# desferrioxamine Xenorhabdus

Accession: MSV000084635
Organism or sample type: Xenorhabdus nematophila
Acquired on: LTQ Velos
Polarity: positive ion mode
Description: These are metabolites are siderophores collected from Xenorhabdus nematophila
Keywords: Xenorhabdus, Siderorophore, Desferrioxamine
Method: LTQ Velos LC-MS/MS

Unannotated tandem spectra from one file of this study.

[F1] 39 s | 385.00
m/z | Relative (%)
367.149 | 9
285.083 | 17
267.054 | 100
201.011 | 26
185.018 | 24
183.000 | 7
168.005 | 7

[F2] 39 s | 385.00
m/z | Relative (%)
367.148 | 9
285.055 | 16
267.059 | 100
200.991 | 25
185.031 | 23
182.978 | 7
167.969 | 7

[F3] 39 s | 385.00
m/z | Relative (%)
367.137 | 9
285.064 | 17
267.042 | 100
200.988 | 27
185.029 | 21
183.015 | 8
168.007 | 6

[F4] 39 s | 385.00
m/z | Relative (%)
367.152 | 9
285.067 | 18
267.040 | 100
201.008 | 26
185.020 | 23
183.029 | 8
168.016 | 7

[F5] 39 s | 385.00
m/z | Relative (%)
367.149 | 8
285.074 | 16
267.057 | 100
201.008 | 27
185.033 | 22
183.040 | 7
168.040 | 7

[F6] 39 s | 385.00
m/z | Relative (%)
367.144 | 8
285.070 | 16
267.063 | 100
201.010 | 26
185.012 | 22
182.997 | 7
168.015 | 6

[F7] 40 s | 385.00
m/z | Relative (%)
367.185 | 10
285.112 | 16
267.062 | 100
201.025 | 27
185.017 | 23
183.034 | 8
168.011 | 7

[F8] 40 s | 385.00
m/z | Relative (%)
367.142 | 9
285.079 | 17
267.043 | 100
201.020 | 26
185.013 | 22
183.012 | 7
167.997 | 6

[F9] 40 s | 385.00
m/z | Relative (%)
367.112 | 8
285.047 | 17
267.023 | 100
200.991 | 26
185.012 | 22
182.991 | 7
168.001 | 8

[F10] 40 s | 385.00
m/z | Relative (%)
367.140 | 9
285.101 | 16
267.043 | 100
200.997 | 27
185.014 | 22
182.999 | 7
168.021 | 6

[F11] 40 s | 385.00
m/z | Relative (%)
367.130 | 10
285.071 | 17
266.997 | 100
201.001 | 27
185.005 | 21
182.992 | 7
167.994 | 6

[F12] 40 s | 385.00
m/z | Relative (%)
367.167 | 9
285.080 | 17
267.066 | 100
200.987 | 26
185.024 | 23
183.011 | 8
168.002 | 6

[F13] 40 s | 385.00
m/z | Relative (%)
367.141 | 9
285.090 | 15
267.068 | 100
200.990 | 26
185.044 | 22
183.045 | 7
167.994 | 7

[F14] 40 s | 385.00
m/z | Relative (%)
367.140 | 9
285.079 | 16
267.061 | 100
200.996 | 28
184.994 | 21
183.103 | 6
168.022 | 6

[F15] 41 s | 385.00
m/z | Relative (%)
367.140 | 9
285.091 | 16
267.059 | 100
201.002 | 25
185.048 | 23
183.090 | 7
168.020 | 6

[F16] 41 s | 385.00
m/z | Relative (%)
367.177 | 9
285.092 | 16
267.094 | 100
201.046 | 26
185.050 | 24
183.039 | 7
168.029 | 6

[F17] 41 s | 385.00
m/z | Relative (%)
367.177 | 9
285.068 | 17
267.071 | 100
201.025 | 26
185.054 | 22
183.054 | 7
168.048 | 7

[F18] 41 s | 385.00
m/z | Relative (%)
367.137 | 7
285.070 | 15
267.047 | 100
200.994 | 26
185.009 | 21
182.983 | 6
168.015 | 6

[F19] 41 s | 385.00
m/z | Relative (%)
367.211 | 9
285.134 | 17
267.101 | 100
201.059 | 28
185.061 | 23
183.081 | 7
168.060 | 7

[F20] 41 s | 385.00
m/z | Relative (%)
367.162 | 8
285.083 | 17
267.031 | 100
201.010 | 26
185.019 | 21
183.019 | 7
167.985 | 7

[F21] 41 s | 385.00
m/z | Relative (%)
367.190 | 9
285.103 | 18
267.097 | 100
201.030 | 29
185.043 | 23
183.033 | 7
168.048 | 6

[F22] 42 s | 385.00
m/z | Relative (%)
367.174 | 9
285.095 | 16
267.078 | 100
201.030 | 27
185.038 | 20
183.025 | 8
168.011 | 7

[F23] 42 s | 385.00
m/z | Relative (%)
367.163 | 8
285.113 | 17
267.072 | 100
201.039 | 25
185.027 | 22
183.047 | 8
168.136 | 7

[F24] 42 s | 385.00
m/z | Relative (%)
367.178 | 9
285.095 | 16
267.061 | 100
201.031 | 26
185.033 | 22
182.995 | 8
167.990 | 7

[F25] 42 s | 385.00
m/z | Relative (%)
367.188 | 8
285.097 | 17
267.066 | 100
201.022 | 28
185.036 | 22
183.034 | 7
167.993 | 6

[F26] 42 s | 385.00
m/z | Relative (%)
367.144 | 8
285.066 | 15
267.066 | 100
200.973 | 25
185.015 | 22
183.011 | 7
168.019 | 6

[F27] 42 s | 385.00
m/z | Relative (%)
367.134 | 9
285.066 | 16
267.052 | 100
200.995 | 26
185.020 | 22
183.003 | 7
168.012 | 7

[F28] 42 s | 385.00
m/z | Relative (%)
367.100 | 9
285.036 | 17
266.999 | 100
200.986 | 27
185.003 | 23
182.966 | 7
167.978 | 7

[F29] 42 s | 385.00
m/z | Relative (%)
367.183 | 9
285.084 | 17
267.089 | 100
201.020 | 27
185.078 | 25
183.043 | 7
168.024 | 7

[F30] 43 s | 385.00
m/z | Relative (%)
367.132 | 9
285.064 | 16
267.038 | 100
200.994 | 27
185.013 | 23
182.995 | 7
168.000 | 7
